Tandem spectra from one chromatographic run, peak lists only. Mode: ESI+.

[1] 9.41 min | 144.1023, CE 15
{"peak_list": {"105.9541": 100, "103.9567": 29}}

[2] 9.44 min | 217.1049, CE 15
{"peak_list": {"172.0774": 100, "129.0736": 93, "179.1056": 93, "119.0174": 83, "107.0848": 71, "105.0550": 62, "203.0969": 60, "134.0358": 57, "144.9924": 52, "122.0840": 47, "105.0709": 38, "119.9686": 36, "165.0686": 33}}

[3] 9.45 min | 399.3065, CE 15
{"peak_list": {"399.3078": 100, "283.2589": 10, "205.0784": 7, "151.0012": 7, "284.2693": 7, "153.0215": 7, "300.1947": 7, "312.0839": 6, "194.9991": 5, "238.8994": 5, "151.0061": 5, "207.0317": 4, "305.8838": 4, "345.0952": 4, "271.1892": 4, "287.1988": 4, "351.9145": 4}}

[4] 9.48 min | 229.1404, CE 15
{"peak_list": {"229.1402": 100, "151.0386": 25, "202.0987": 25, "161.1058": 23, "141.0629": 20, "109.0633": 18, "177.0361": 18, "160.1150": 16, "102.9546": 14, "142.1225": 14, "146.0708": 11, "194.0852": 10}}

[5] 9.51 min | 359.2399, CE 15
{"peak_list": {"359.2372": 100, "241.2755": 12, "185.1139": 11, "243.0271": 11, "317.2052": 11, "340.3556": 11, "213.8886": 9, "250.1237": 9}}

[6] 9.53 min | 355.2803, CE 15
{"peak_list": {"355.2795": 100, "261.7815": 19, "213.9656": 10, "161.1234": 8, "272.2891": 8, "312.1310": 7, "340.3015": 7, "156.1522": 7, "194.8923": 7, "231.2635": 7, "103.9525": 6, "124.8745": 6, "312.9890": 6, "163.1858": 6, "329.7150": 6, "174.9371": 6, "165.8402": 6, "298.8690": 6, "344.9689": 6, "292.7802": 6, "333.8168": 6, "121.0068": 5}}

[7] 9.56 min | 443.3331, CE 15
{"peak_list": {"443.3368": 100, "341.0186": 12, "359.1528": 11, "184.8885": 10, "253.7569": 10, "283.9913": 9, "407.1338": 9, "424.0478": 8, "343.2603": 7, "377.2078": 7, "187.0833": 6, "328.2966": 6, "341.8157": 6}}

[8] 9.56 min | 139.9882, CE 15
{"peak_list": {"126.0137": 100, "125.0455": 86, "121.5920": 59, "112.0228": 54}}

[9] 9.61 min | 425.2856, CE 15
{"peak_list": {"425.2860": 100, "106.8754": 17, "148.8268": 14, "358.8175": 14, "377.3706": 14, "236.0300": 11, "277.9844": 11, "347.1566": 10, "164.0439": 9, "322.9030": 9, "140.0983": 8, "181.8586": 8, "383.7714": 8, "291.3062": 7, "305.1129": 7, "370.1055": 7, "371.1048": 7, "391.8006": 7, "108.0864": 7, "136.9220": 7, "323.6557": 7, "334.4081": 7}}

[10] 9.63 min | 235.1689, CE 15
{"peak_list": {"185.7394": 100, "126.0624": 89, "153.2274": 78, "110.0585": 61, "179.0892": 59}}

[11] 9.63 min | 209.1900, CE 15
{"peak_list": {"153.1285": 100, "185.1056": 73, "179.1079": 68, "165.0729": 50, "159.1184": 47, "126.9668": 39}}

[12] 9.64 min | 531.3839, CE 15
{"peak_list": {"531.3835": 100, "340.3381": 62, "378.7686": 53, "394.0165": 49, "297.0470": 46, "280.1766": 39, "365.1302": 38, "452.1561": 38, "291.2151": 34, "485.9639": 34, "400.7508": 27, "161.0206": 26, "177.0911": 26, "483.2986": 23, "287.0269": 22, "421.7000": 22, "284.8451": 20, "503.5757": 20, "485.7784": 19}}

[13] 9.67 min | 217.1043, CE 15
{"peak_list": {"177.0913": 100, "135.0828": 98, "149.0289": 88, "171.0904": 88, "107.0867": 73, "163.0311": 59, "105.0900": 56, "178.0949": 54, "149.0949": 49, "190.1227": 46, "217.1052": 46, "178.9987": 39, "116.0519": 37, "145.0626": 37, "174.0772": 37, "205.1242": 37, "133.0652": 34}}

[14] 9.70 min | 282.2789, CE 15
{"peak_list": {"241.0650": 100, "261.7888": 89, "149.1407": 68, "130.1219": 64, "279.0574": 64}}

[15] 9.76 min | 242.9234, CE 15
{"peak_list": {"117.1390": 100, "181.1249": 97, "173.0547": 89, "134.0440": 83, "131.0762": 75, "150.1049": 67, "121.9908": 58, "189.1092": 56, "158.1002": 53, "167.1032": 53, "162.1110": 47, "135.0579": 42}}

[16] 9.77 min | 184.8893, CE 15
{"peak_list": {"157.0796": 100, "117.0610": 99, "144.0432": 79}}

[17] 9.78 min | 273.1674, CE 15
{"peak_list": {"273.1685": 100, "165.0672": 54, "121.0649": 54, "149.0596": 44, "180.0413": 42, "189.0199": 40, "171.1479": 38, "189.0905": 30, "231.1219": 28}}

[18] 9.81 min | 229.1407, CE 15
{"peak_list": {"229.1387": 100, "152.0368": 35, "209.8887": 30, "161.1346": 28, "121.0288": 25, "189.0244": 23, "117.0678": 22, "169.0424": 21, "172.0814": 21, "158.0756": 18, "185.0408": 18, "223.0500": 17, "144.9321": 15, "164.9227": 15, "167.0019": 15}}

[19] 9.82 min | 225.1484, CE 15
{"peak_list": {"225.1455": 100, "177.0941": 49, "177.0893": 38, "167.0740": 34, "134.0962": 30, "168.0741": 27, "155.1762": 24, "121.1015": 23, "178.0942": 23, "110.1044": 18, "134.0719": 18, "195.1917": 18, "111.0421": 17, "210.1201": 15, "102.0476": 15, "149.0950": 15, "139.0874": 14, "217.0475": 13, "110.0677": 12, "122.0717": 11, "143.0579": 11, "196.1056": 11}}

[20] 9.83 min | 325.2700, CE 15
{"peak_list": {"218.1063": 100, "316.3186": 61, "249.1086": 48, "284.2958": 44, "325.2719": 42, "189.0581": 38, "321.1342": 36, "263.1452": 31, "181.1192": 26, "293.1707": 26, "168.0444": 23, "248.1985": 23}}

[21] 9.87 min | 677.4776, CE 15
{"peak_list": {"677.4749": 100, "677.4860": 56, "419.9655": 51, "667.8298": 49, "641.4290": 41, "668.9238": 38, "662.1578": 34, "344.3364": 29, "520.6532": 26, "540.7702": 26, "334.8161": 25, "450.2167": 24, "589.7964": 23, "563.2533": 21, "237.1093": 21, "645.9318": 21, "321.8982": 18, "200.8578": 17, "404.9636": 17, "663.4181": 17, "641.3356": 16, "382.0183": 15}}

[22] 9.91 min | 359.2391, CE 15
{"peak_list": {"359.2400": 100, "109.8909": 22, "250.9936": 16, "232.8058": 16, "256.0205": 12}}

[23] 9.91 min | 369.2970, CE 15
{"peak_list": {"369.2964": 100, "179.0392": 6, "354.1797": 4, "268.2625": 3, "311.1284": 3, "269.2675": 2, "184.8943": 2, "229.0935": 2, "144.9032": 2, "354.2068": 1, "312.7034": 1, "366.3025": 1, "241.7609": 1}}

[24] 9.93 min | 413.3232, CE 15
{"peak_list": {"413.3237": 100, "188.8116": 4, "195.0544": 4, "385.1662": 4, "346.8127": 3, "245.2929": 3, "125.1291": 3, "126.9020": 3, "184.8857": 3, "256.8960": 3, "165.0227": 3, "278.9791": 2, "137.9179": 2, "197.1866": 2, "406.4709": 2, "199.7650": 2, "345.0750": 2, "151.1408": 2, "339.7176": 2, "138.9128": 2, "263.9646": 2, "315.0107": 2}}

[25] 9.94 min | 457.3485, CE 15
{"peak_list": {"457.3464": 100, "291.1629": 13, "377.2331": 12, "400.7336": 11, "123.0823": 11, "289.1033": 11, "295.3096": 10, "397.4797": 9, "250.7420": 9, "345.9052": 8, "219.1747": 8, "167.9410": 7, "329.2767": 7, "245.1146": 7, "406.2683": 7, "228.2896": 6, "416.9131": 6, "431.9926": 6, "455.1062": 6, "399.9586": 6, "301.8869": 5, "319.0916": 5}}

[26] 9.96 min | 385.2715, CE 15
{"peak_list": {"296.0238": 100, "347.1869": 81, "187.1057": 75, "377.7740": 69, "285.1307": 59, "169.0290": 50, "276.8450": 50, "184.8863": 47, "192.8739": 47, "229.1376": 47, "262.9678": 44}}

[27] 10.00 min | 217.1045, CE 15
{"peak_list": {"171.0500": 100, "183.7973": 97, "107.0619": 90, "159.0835": 87, "117.0681": 85, "122.1339": 85, "121.0684": 67, "131.0598": 62, "201.1282": 54, "217.1056": 51, "157.0960": 48, "172.1102": 48, "164.0442": 41, "136.0241": 38, "161.0959": 38}}

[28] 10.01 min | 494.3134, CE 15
{"peak_list": {"252.0899": 100, "181.0745": 35, "188.0341": 29, "447.2100": 25, "222.1078": 24, "367.1486": 24, "164.9102": 23, "285.2968": 23, "378.0718": 23, "494.3087": 23, "232.8112": 20, "367.0616": 20, "422.0258": 20, "184.8869": 18, "439.0869": 18}}

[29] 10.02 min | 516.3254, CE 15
{"peak_list": {"429.4466": 100, "370.2597": 84, "335.8421": 73, "189.0485": 52, "322.8477": 50, "321.2067": 48, "355.1330": 45, "376.1360": 45, "436.2640": 43, "329.7898": 34}}

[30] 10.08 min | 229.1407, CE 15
{"peak_list": {"229.1407": 100, "151.0406": 62, "161.0827": 41, "122.0721": 21, "174.1260": 21, "200.8049": 16, "211.2478": 12, "105.0311": 11, "160.0003": 11, "199.1904": 11, "184.1940": 11}}

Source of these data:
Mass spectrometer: Waters SYNAPT G2-S
